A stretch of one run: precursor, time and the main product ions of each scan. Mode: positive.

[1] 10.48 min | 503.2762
  152.9715 ; intensité 0.307
  181.9514 ; intensité 0.284
  386.9942 ; intensité 0.318
  399.2418 ; intensité 0.477
  416.2405 ; intensité 0.477
  419.0890 ; intensité 0.341
  437.1887 ; intensité 0.648
  457.2836 ; intensité 1.000
  458.2691 ; intensité 0.318
  460.2115 ; intensité 0.273
  460.2996 ; intensité 0.307
  485.3138 ; intensité 0.273
  500.3586 ; intensité 0.420
  501.3431 ; intensité 0.704

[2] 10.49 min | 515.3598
  115.9613 ; intensité 0.093
  157.0824 ; intensité 0.055
  191.0012 ; intensité 0.053
  281.3000 ; intensité 0.060
  283.2647 ; intensité 0.107
  288.9471 ; intensité 0.055
  307.0716 ; intensité 0.062
  307.9582 ; intensité 0.055
  445.2411 ; intensité 0.062
  476.2856 ; intensité 0.067
  512.5005 ; intensité 0.136
  513.3450 ; intensité 0.088
  513.4020 ; intensité 0.095
  515.3564 ; intensité 1.000

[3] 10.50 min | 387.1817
  147.1168 ; intensité 0.275
  186.0824 ; intensité 0.198
  193.0532 ; intensité 0.363
  198.0926 ; intensité 0.286
  216.0752 ; intensité 0.374
  248.9914 ; intensité 0.231
  322.2128 ; intensité 0.418
  331.2250 ; intensité 0.220
  341.1475 ; intensité 0.220
  341.1927 ; intensité 0.582
  384.2935 ; intensité 0.242
  385.2157 ; intensité 0.231
  385.2551 ; intensité 1.000

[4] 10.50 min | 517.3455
  133.0800 ; intensité 0.042
  162.9746 ; intensité 0.054
  221.0216 ; intensité 0.058
  255.0168 ; intensité 0.047
  436.9824 ; intensité 0.034
  442.3662 ; intensité 0.034
  458.0345 ; intensité 0.034
  469.3124 ; intensité 0.065
  469.3544 ; intensité 0.078
  475.3090 ; intensité 0.032
  475.8168 ; intensité 0.089
  479.3376 ; intensité 0.063
  515.3547 ; intensité 1.000
  517.3531 ; intensité 0.245

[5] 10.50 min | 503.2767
  79.0205 ; intensité 0.295
  158.9610 ; intensité 0.221
  184.8883 ; intensité 0.242
  239.0683 ; intensité 0.305
  296.1921 ; intensité 0.274
  373.9890 ; intensité 0.200
  399.2406 ; intensité 0.274
  437.1921 ; intensité 0.558
  457.2794 ; intensité 1.000
  459.2797 ; intensité 0.347
  461.3469 ; intensité 0.358
  501.2830 ; intensité 0.295
  501.3406 ; intensité 0.884
  501.3841 ; intensité 0.789

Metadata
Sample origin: Homo sapiens
MS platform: maXis
Study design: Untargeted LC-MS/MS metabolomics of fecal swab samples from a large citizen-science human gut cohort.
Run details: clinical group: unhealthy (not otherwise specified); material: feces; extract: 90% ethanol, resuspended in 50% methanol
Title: AmericanGut3K dataset
